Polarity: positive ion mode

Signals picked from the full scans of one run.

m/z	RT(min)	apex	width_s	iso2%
139.988	11.53	3.7e1	39	-
186.964	11.53	4.2e1	6	-
337.271	11.53	2.4e1	10	-
309.202	11.53	6.1e0	5	-
112.517	11.54	1.9e1	8	-
117.959	11.54	9.2e0	6	-
568.232	11.56	1.4e1	7	-
112.957	11.56	1.1e1	3	-
176.969	11.56	4.1e0	5	-
159.967	11.57	9.8e0	8	-
201.978	11.57	3.0e0	5	-
101.010	11.58	8.9e0	4	-
102.033	11.58	7.1e0	4	-
101.505	11.58	7.1e0	5	-
153.138	11.58	3.0e0	4	-
110.521	11.59	9.1e0	4	-
138.974	11.59	7.1e0	7	-
141.983	11.59	1.8e1	3	-
158.001	11.59	1.3e1	5	-
100.509	11.60	3.7e1	80	-
110.019	11.61	4.1e1	20	-
579.299	11.61	2.5e1	6	-
469.233	11.61	2.2e1	4	-
117.963	11.62	1.0e1	9	-
487.249	11.63	4.1e1	6	-
241.882	11.63	2.2e1	5	-
125.965	11.63	5.1e0	4	-
274.876	11.63	4.7e0	7	-
186.959	11.64	3.7e1	5	-
182.190	11.64	3.0e0	5	-
111.982	11.64	2.0e1	7	-
130.968	11.65	2.3e1	14	-
335.262	11.66	4.1e1	16	-
100.015	11.66	1.5e1	4	-
532.349	11.66	1.3e1	4	-
490.267	11.66	7.1e0	2	-
560.150	11.66	6.1e0	4	-
112.514	11.67	1.4e1	4	-
101.008	11.67	7.1e0	4	-
158.004	11.68	1.2e1	5	-
126.961	11.68	4.1e0	5	-
140.998	11.69	1.8e1	15	-
187.965	11.69	6.1e0	4	-
102.030	11.69	5.1e0	6	-
111.878	11.70	3.3e0	2	-
236.173	11.70	3.0e0	3	-
279.236	11.70	3.2e1	5	-
125.972	11.70	6.1e0	6	-
637.204	11.71	1.0e1	2	-
245.886	11.71	8.1e0	3	-
102.093	11.71	4.1e0	10	-
115.964	11.72	1.8e1	3	-
632.204	11.72	4.1e0	3	-
188.982	11.72	3.0e0	4	-
184.990	11.73	4.0e1	12	-
635.227	11.73	1.4e1	3	-
140.963	11.73	1.2e1	6	-
112.953	11.73	7.1e0	3	-
138.971	11.73	5.1e0	4	-
111.521	11.74	3.3e1	37	-
112.518	11.74	1.9e1	10	-
313.910	11.74	7.1e0	3	-
137.958	11.74	4.1e0	7	-
160.961	11.74	3.0e0	5	-
496.343	11.75	1.7e1	9	-
110.521	11.75	9.1e0	9	-
186.969	11.76	3.7e1	5	-
117.957	11.76	1.1e1	4	-
102.507	11.76	4.1e0	10	-
102.139	11.76	4.1e0	6	-
125.969	11.77	9.1e0	3	-
112.521	11.78	1.9e1	6	-
579.286	11.78	1.6e1	5	-
354.274	11.79	1.9e1	4	-
283.917	11.79	4.1e0	6	-
130.965	11.80	2.8e1	5	-
115.967	11.80	2.2e1	15	-
154.986	11.80	1.9e1	4	-
366.375	11.80	9.0e0	5	-
130.008	11.80	5.1e0	2	-
100.012	11.81	1.4e1	11	-
101.009	11.81	6.1e0	3	-
144.984	11.81	9.1e0	5	-
279.237	11.83	2.1e1	3	-
616.440	11.83	5.1e0	4	-
114.013	11.85	5.1e0	5	-
149.956	11.85	4.1e0	5	-
349.295	11.86	5.1e0	3	-
102.511	11.86	3.0e0	4	-
389.809	11.86	3.0e0	4	-
169.974	11.87	9.1e0	6	-
128.954	11.88	2.6e1	3	-
522.285	11.88	1.8e1	12	-
145.952	11.88	1.4e1	5	-
151.101	11.88	3.1e0	5	-
115.969	11.89	2.7e1	9	-
130.968	11.89	2.1e1	10	-
113.012	11.89	1.4e1	2	-
112.960	11.90	1.3e1	5	-
185.991	11.90	9.1e0	6	-
